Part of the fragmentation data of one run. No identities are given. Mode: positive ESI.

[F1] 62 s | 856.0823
233.077 8
235.057 100
236.061 11
237.074 5
239.095 6
644.007 27
645.011 16

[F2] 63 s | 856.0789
233.077 6
235.058 100
236.061 14
237.108 3
644.012 31
645.010 8

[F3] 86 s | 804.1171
181.083 79
183.098 100
184.102 11
644.017 13
645.013 5

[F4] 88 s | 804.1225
181.083 54
182.088 6
183.098 100
184.103 4
644.012 13

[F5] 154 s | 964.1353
158.962 5
226.951 5
343.112 18
344.119 8
644.010 100
645.014 10

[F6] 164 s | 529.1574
303.089 42
321.100 39
322.101 10
339.111 79
363.109 46
364.116 10
381.119 13
483.156 100
484.158 39
501.162 14

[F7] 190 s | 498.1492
153.054 23
154.061 8
185.080 100
186.083 7
209.080 9
259.065 10
268.071 7
317.085 17
403.092 7
471.110 8

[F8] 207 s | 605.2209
181.047 4
267.082 4
267.155 3
321.132 2
323.148 5
359.104 4
442.156 3
443.164 16
444.168 4
605.220 100

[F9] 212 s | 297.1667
107.049 6
111.079 6
141.067 5
158.994 5
181.052 11
222.081 6
279.155 11
295.065 6
295.149 9
297.167 100

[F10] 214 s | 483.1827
137.060 23
138.062 5
140.066 9
181.052 3
221.071 4
261.112 3
265.084 7
285.113 5
297.114 8
483.184 100

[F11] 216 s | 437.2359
137.060 6
140.069 7
151.042 8
213.043 10
231.053 8
249.064 6
265.136 8
377.215 5
437.236 100

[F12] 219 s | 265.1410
109.063 25
120.079 29
131.048 25
131.084 37
159.079 49
170.074 32
203.070 27
204.073 27
207.099 39
265.138 100

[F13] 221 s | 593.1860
189.050 7
250.081 12
251.088 9
267.158 10
351.142 4
351.182 8
353.195 11
365.085 7
591.193 5
593.184 100

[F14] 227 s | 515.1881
151.038 1
181.050 5
194.059 1
266.080 3
267.157 3
268.159 2
365.104 2
451.157 2
513.156 4
515.189 100

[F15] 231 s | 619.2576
249.110 14
331.953 11
393.969 22
413.976 16
415.972 15
455.987 19
475.994 21
477.988 39
540.006 100
558.017 39

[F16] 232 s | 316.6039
98.976 80
110.975 57
149.061 24
158.996 32
159.081 52
167.070 100
181.050 29
187.074 45
204.077 26
249.111 94

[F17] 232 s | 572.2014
219.102 4
233.117 3
249.112 100
250.116 14
443.168 4
459.133 4
495.156 7
496.161 3
569.314 53
570.318 16

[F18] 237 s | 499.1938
137.061 3
140.066 3
151.038 5
181.049 42
182.051 5
267.159 5
325.095 6
497.225 8
497.270 6
499.194 100

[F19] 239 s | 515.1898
137.058 4
151.038 7
177.055 8
181.048 41
182.054 18
183.054 5
267.157 100
268.160 76
269.164 16
515.187 54

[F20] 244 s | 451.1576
137.058 4
151.037 6
272.150 5
317.080 2
435.273 5
436.271 2
449.179 3
449.211 10
449.247 6
451.157 100

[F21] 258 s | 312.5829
153.054 18
181.050 100
195.081 10
205.067 11
211.074 32
219.081 15
223.074 14
225.087 19
237.088 29
285.038 15

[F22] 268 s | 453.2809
140.067 2
414.305 2
433.219 2
433.256 5
435.272 4
450.215 2
450.257 3
451.232 33
451.265 42
453.282 100

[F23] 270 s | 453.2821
251.122 2
393.186 2
433.221 4
433.263 3
435.235 4
435.265 4
450.219 3
450.249 4
451.265 57
453.282 100

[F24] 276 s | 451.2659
251.123 4
335.145 5
337.161 3
393.222 4
433.259 8
435.233 3
435.274 6
449.222 18
449.251 29
451.265 100

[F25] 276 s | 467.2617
140.069 8
151.072 9
251.125 18
351.180 9
447.234 7
449.254 10
451.273 7
465.246 72
465.278 45
467.260 100

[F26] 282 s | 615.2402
202.085 2
316.106 2
325.151 2
335.095 3
365.148 3
490.229 2
492.243 2
613.296 2
613.354 3
615.241 100

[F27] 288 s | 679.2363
181.051 2
230.052 4
337.197 3
351.213 5
456.139 14
457.143 2
677.237 2
677.333 5
677.387 5
679.237 100

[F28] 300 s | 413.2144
125.095 3
165.092 4
181.049 7
191.073 4
203.131 4
209.116 5
410.262 4
411.200 10
411.231 12
413.215 100

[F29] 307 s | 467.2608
233.113 10
251.126 100
265.141 11
293.134 25
309.163 9
351.177 12
464.270 12
465.248 62
465.280 61
467.260 58

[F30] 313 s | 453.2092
209.078 7
235.093 5
251.124 13
309.167 19
335.182 9
393.229 5
433.258 11
450.257 12
451.266 100
453.209 75

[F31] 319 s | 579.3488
435.236 4
461.254 5
463.266 14
464.268 4
465.276 10
521.309 7
523.322 5
576.324 8
577.333 65
579.349 100

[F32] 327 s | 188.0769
77.037 8
100.019 8
105.001 11
107.049 100
121.064 13
133.063 23
147.080 21
163.008 9
177.989 7
181.016 9

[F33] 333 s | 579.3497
383.111 15
421.258 5
437.248 6
461.249 8
463.262 9
519.291 7
521.308 9
576.323 10
577.333 80
579.348 100

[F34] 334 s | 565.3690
125.095 3
251.123 8
279.156 3
447.270 5
449.288 5
507.329 3
545.344 5
562.340 13
563.353 100
565.370 99

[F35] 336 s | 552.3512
125.097 4
290.211 29
291.215 4
335.184 6
382.259 8
549.306 13
549.376 16
550.302 5
550.375 8
552.352 100

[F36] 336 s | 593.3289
227.125 12
249.146 11
335.183 13
377.196 13
379.209 26
437.253 17
477.245 12
590.313 14
591.322 73
593.333 100

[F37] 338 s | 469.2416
211.092 9
225.110 10
267.121 6
281.135 11
466.256 6
466.290 6
467.225 23
467.264 23
467.295 27
469.240 100

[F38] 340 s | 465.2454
109.066 6
217.143 6
249.109 57
250.113 8
265.137 6
305.135 26
462.254 6
463.227 21
463.266 51
465.248 100

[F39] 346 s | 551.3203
251.126 11
335.182 23
336.188 8
349.201 8
433.225 7
548.288 9
548.362 18
549.304 59
549.374 100
551.318 65

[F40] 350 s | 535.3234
184.071 12
193.119 9
335.182 15
377.193 10
393.225 15
419.240 29
477.283 19
533.308 86
533.390 15
535.322 100

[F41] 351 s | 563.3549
125.095 5
177.054 6
213.114 5
227.125 12
363.213 4
371.147 5
447.270 11
505.317 5
561.338 61
563.357 100

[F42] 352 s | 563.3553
125.096 6
171.102 6
177.053 9
227.127 14
371.148 5
447.271 9
505.310 6
560.330 5
561.339 54
563.354 100

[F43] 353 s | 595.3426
125.094 13
335.182 10
377.195 26
379.210 27
477.245 13
479.256 9
592.308 18
592.345 13
593.327 100
595.344 93

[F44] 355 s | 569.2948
171.101 8
227.124 9
381.186 9
395.201 8
409.182 8
409.217 7
566.371 45
567.315 20
567.348 21
569.294 100

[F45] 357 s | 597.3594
125.095 3
167.067 3
227.127 3
353.229 13
379.206 8
409.254 14
479.257 4
594.339 8
595.344 36
597.359 100

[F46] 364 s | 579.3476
363.216 25
395.203 14
409.218 16
435.233 14
437.249 13
461.250 14
463.272 17
576.317 17
577.332 100
579.347 90

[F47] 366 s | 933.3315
137.058 3
145.027 1
177.054 5
413.123 1
563.224 1
739.277 3
740.287 2
931.325 2
931.512 1
933.331 100

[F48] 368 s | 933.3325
137.058 2
177.053 7
465.245 1
563.224 3
736.266 1
739.270 5
740.279 2
931.325 2
931.507 2
933.329 100

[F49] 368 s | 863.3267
137.059 11
145.028 11
177.054 100
178.057 9
189.090 3
203.106 4
247.060 3
285.110 4
351.155 4
861.504 3

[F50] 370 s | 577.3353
227.127 13
361.199 9
363.215 13
435.232 13
437.252 9
461.251 12
463.263 13
521.308 12
575.318 77
577.334 100

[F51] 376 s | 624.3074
209.078 2
435.199 3
437.215 3
475.994 2
477.989 4
540.007 11
558.018 3
622.029 100
624.308 6

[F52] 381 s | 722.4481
125.097 16
135.082 9
227.125 20
377.231 8
437.193 100
438.199 15
719.396 41
719.427 38
720.429 18
722.446 52

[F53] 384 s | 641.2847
227.059 12
227.126 86
245.070 17
263.079 18
415.164 12
453.179 100
454.184 21
471.190 32
639.342 19
641.284 94

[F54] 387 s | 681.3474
211.092 5
227.127 7
267.120 8
437.215 8
493.240 16
678.359 6
678.390 7
679.370 22
679.436 10
681.346 100

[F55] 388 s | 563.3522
125.096 7
345.205 7
363.211 6
419.240 6
421.254 9
447.274 19
505.317 12
560.327 7
561.340 84
563.354 100

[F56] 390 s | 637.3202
211.094 6
227.129 8
419.239 7
437.214 10
449.215 17
450.215 6
451.229 6
634.367 9
635.360 26
637.322 100

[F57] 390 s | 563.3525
227.126 7
345.203 7
419.243 8
421.255 8
447.272 18
448.275 6
505.310 14
560.325 9
561.340 85
563.355 100

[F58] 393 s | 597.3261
171.103 7
211.094 7
227.127 8
407.206 13
408.212 5
409.218 4
437.216 6
594.333 16
595.311 84
597.326 100

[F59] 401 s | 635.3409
227.127 3
249.110 18
409.219 9
447.237 9
448.238 4
475.230 11
632.348 4
632.405 3
633.361 21
635.340 100

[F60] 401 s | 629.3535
125.096 28
151.111 29
171.101 27
227.127 100
253.143 49
423.237 65
441.247 39
593.334 23
627.367 26
629.362 22

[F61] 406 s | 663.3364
211.094 4
227.128 6
249.110 20
250.114 2
437.214 11
438.215 2
475.230 17
476.235 5
661.387 5
663.335 100

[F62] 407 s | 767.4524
227.127 4
353.230 4
393.265 4
437.215 6
579.352 9
580.354 3
749.437 2
764.428 4
765.435 19
767.455 100

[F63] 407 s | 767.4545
211.094 2
227.127 6
353.230 5
437.214 9
579.350 11
580.354 5
749.439 2
764.420 4
765.434 17
767.454 100

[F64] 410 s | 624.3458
393.971 2
435.234 3
475.992 2
477.989 5
540.005 12
558.017 4
622.029 100
624.344 4

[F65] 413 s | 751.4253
125.096 5
171.101 7
227.129 18
391.242 5
423.197 5
563.318 11
577.333 5
748.424 13
749.409 39
751.423 100

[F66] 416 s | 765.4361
125.097 7
193.120 7
227.127 15
391.247 28
392.252 8
437.214 12
579.347 11
762.415 16
763.427 84
765.438 100

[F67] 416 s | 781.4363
137.095 7
213.116 8
227.127 28
391.245 14
593.353 9
761.408 9
777.406 8
777.457 10
778.419 29
779.418 100

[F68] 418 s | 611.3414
125.095 10
171.101 8
409.221 14
423.239 13
439.232 16
451.230 10
455.224 19
608.374 15
609.361 81
611.341 100

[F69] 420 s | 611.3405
171.100 11
227.128 27
439.227 9
449.255 10
455.226 22
493.242 16
591.276 10
608.355 20
609.328 100
611.341 96

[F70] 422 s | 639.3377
227.126 7
423.199 5
437.215 8
449.249 5
451.230 18
452.236 6
465.246 5
636.399 6
637.357 65
639.335 100

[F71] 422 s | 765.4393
125.098 3
227.126 6
351.215 3
437.216 8
438.217 3
577.335 11
579.345 4
762.420 4
763.424 25
765.438 100

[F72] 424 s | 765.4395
171.100 3
227.127 8
245.138 4
351.211 3
437.213 11
577.338 9
578.339 4
762.415 6
763.424 27
765.438 100

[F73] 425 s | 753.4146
125.094 9
171.103 9
189.111 7
227.128 15
245.136 7
353.193 6
563.319 7
750.440 24
751.429 83
753.411 100

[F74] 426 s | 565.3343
95.084 3
125.097 6
227.123 4
355.243 3
363.215 3
447.271 8
505.319 5
562.342 14
563.353 55
565.335 100

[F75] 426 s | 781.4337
211.093 7
227.126 22
395.202 7
437.209 9
593.322 7
595.328 9
777.435 15
778.435 26
779.436 72
781.435 100

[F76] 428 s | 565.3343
95.085 7
163.113 6
171.101 5
227.128 5
346.207 6
421.262 6
447.267 9
562.344 22
563.353 86
565.334 100

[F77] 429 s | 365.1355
105.034 4
121.064 4
135.077 3
145.101 4
221.115 4
227.056 5
245.071 4
363.214 8
363.248 8
365.136 100

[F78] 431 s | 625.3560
393.972 3
475.996 3
477.990 4
540.006 12
541.006 2
558.017 4
622.029 100
623.032 26
623.369 3
625.356 11

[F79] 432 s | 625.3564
393.970 2
475.993 3
477.988 5
540.006 13
541.011 3
558.015 4
622.029 100
623.033 27
623.362 3
625.359 8

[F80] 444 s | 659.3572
109.101 3
121.100 3
227.128 4
317.210 6
319.223 3
365.136 100
366.140 18
656.383 3
656.413 3
657.393 9

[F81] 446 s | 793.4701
89.060 3
133.086 4
227.127 5
417.233 2
455.229 2
493.313 2
789.466 3
790.456 10
791.436 29
793.471 100

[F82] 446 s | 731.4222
125.097 24
171.100 31
227.128 79
397.219 34
415.233 20
585.328 20
727.935 100
728.438 92
728.938 27
729.440 35

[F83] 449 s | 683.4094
81.071 2
89.061 2
133.087 3
140.067 1
189.114 1
227.126 3
635.337 2
680.416 5
681.426 16
683.409 100

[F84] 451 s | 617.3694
393.970 10
413.977 7
455.986 10
475.994 10
477.988 12
540.006 39
558.016 15
615.354 8
615.395 8
617.368 100

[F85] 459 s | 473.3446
107.088 1
109.065 1
135.116 1
157.099 1
161.132 2
191.109 1
213.163 1
317.210 1
471.277 2
473.345 100

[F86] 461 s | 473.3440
95.087 1
97.066 1
109.102 1
133.098 2
163.113 2
227.064 2
409.310 1
471.270 3
471.314 3
473.345 100

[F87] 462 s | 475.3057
135.120 2
167.107 2
263.088 2
473.249 4
473.290 11
473.343 100
475.303 57

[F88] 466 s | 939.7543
339.221 14
340.225 3
345.238 13
357.231 29
358.235 5
375.242 14
376.244 3
639.487 100
640.491 41
641.493 8

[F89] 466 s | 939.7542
339.222 13
345.237 14
357.231 33
358.236 7
375.242 16
376.244 3
639.487 100
640.491 36
641.493 8
937.550 7

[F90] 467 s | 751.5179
227.126 1
563.360 1
748.442 2
749.447 10
751.518 100

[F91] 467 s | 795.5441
171.102 1
227.129 1
792.474 2
793.467 5
795.544 100

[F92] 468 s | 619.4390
393.971 4
413.976 2
415.973 2
455.988 2
475.994 3
477.990 5
540.006 13
558.016 5
617.362 2
619.439 100

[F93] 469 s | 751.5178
171.103 1
227.129 1
267.122 1
291.193 1
335.222 1
437.214 1
561.331 1
748.438 2
749.440 10
751.518 100

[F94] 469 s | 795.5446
165.090 1
171.101 1
189.112 1
227.127 1
792.459 3
793.464 6
795.545 100

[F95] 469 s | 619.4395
393.970 3
413.978 1
415.974 2
455.986 2
475.991 2
477.988 4
540.005 11
558.016 3
617.361 1
619.439 100

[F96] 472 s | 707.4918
125.097 1
171.099 1
209.116 1
227.127 2
291.194 1
547.364 1
704.414 1
704.440 1
705.424 6
707.492 100

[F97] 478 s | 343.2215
159.046 6
341.263 12
343.220 100

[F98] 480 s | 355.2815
95.085 7
105.070 7
107.085 6
119.086 6
121.102 8
133.101 12
161.133 9
229.195 7
245.077 8
355.282 100

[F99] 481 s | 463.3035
81.069 5
107.088 5
109.101 10
446.320 6
460.300 11
460.802 8
461.251 6
461.285 11
461.324 11
463.302 100

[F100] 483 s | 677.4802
121.100 4
209.116 3
227.129 3
291.193 5
445.230 3
493.333 3
561.341 3
674.424 6
675.416 27
677.481 100

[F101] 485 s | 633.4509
125.096 2
171.102 2
317.172 8
318.175 2
333.169 3
335.180 2
630.369 2
630.402 3
631.416 16
633.453 100

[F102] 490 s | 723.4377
125.097 7
149.095 6
227.125 19
291.193 15
533.341 8
535.329 10
703.430 6
720.441 33
721.454 100
721.499 93

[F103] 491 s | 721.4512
125.095 7
171.098 5
227.130 13
291.197 12
293.211 6
533.345 8
703.439 5
718.453 21
719.435 86
721.447 100

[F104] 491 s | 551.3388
109.102 5
121.100 7
171.102 5
227.127 4
249.108 4
277.145 4
509.284 8
548.361 35
549.371 90
551.339 100

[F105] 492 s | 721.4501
171.105 6
227.125 8
291.196 8
351.212 7
377.232 5
547.354 5
717.448 6
718.435 20
719.440 81
721.451 100

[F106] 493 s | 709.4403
109.100 15
125.095 14
171.100 9
211.096 9
227.125 15
228.130 10
275.198 13
705.419 11
706.447 34
707.457 100

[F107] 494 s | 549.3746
125.095 5
227.128 4
375.173 10
431.235 4
509.276 13
510.284 4
546.347 12
546.403 23
547.360 68
549.376 100

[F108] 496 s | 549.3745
209.115 2
249.112 2
319.108 2
375.170 4
509.277 15
510.283 4
546.346 13
546.404 13
547.360 43
549.375 100

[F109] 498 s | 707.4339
125.096 10
227.129 13
293.208 7
321.249 6
519.337 10
545.352 7
547.365 7
704.431 26
705.435 99
707.437 100

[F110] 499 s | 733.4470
157.085 7
191.104 9
227.125 12
305.182 7
313.178 9
437.209 9
717.453 11
730.463 16
731.462 81
733.446 100

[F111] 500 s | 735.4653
125.094 7
189.110 4
227.127 8
437.219 8
547.358 11
548.361 5
718.458 5
732.445 15
733.454 53
735.465 100

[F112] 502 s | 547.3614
135.080 4
171.100 6
195.101 4
227.132 4
233.112 4
249.111 4
361.235 5
509.384 4
545.346 65
547.360 100

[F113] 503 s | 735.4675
125.095 7
227.130 8
319.192 6
533.345 5
547.367 7
563.359 6
717.447 5
732.458 23
733.449 84
735.459 100

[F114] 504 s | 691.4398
97.100 11
125.095 15
189.110 14
227.126 35
245.140 11
507.370 12
677.461 11
688.436 34
689.451 90
691.440 100

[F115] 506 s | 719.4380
125.094 6
133.093 6
151.112 7
193.124 6
227.128 7
419.245 7
602.383 6
716.451 19
717.450 73
719.438 100

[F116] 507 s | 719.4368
149.097 8
151.109 10
165.091 10
191.106 10
227.126 18
391.205 8
561.333 10
716.474 35
717.471 74
719.446 100

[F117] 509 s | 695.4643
125.097 12
135.115 9
153.091 10
171.102 10
227.126 18
415.232 12
507.360 11
509.345 9
692.445 40
693.439 100

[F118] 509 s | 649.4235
137.098 5
205.119 6
317.171 20
348.223 5
371.236 5
491.333 9
531.367 8
646.430 18
647.421 100
649.423 59

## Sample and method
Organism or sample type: Homo sapiens
Mass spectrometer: maXis
Study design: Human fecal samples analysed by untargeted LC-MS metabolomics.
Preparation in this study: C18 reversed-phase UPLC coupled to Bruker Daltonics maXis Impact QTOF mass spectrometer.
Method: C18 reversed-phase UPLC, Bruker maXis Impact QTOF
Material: feces
Data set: ONR - Human- QTOF
Tags: human, fecal
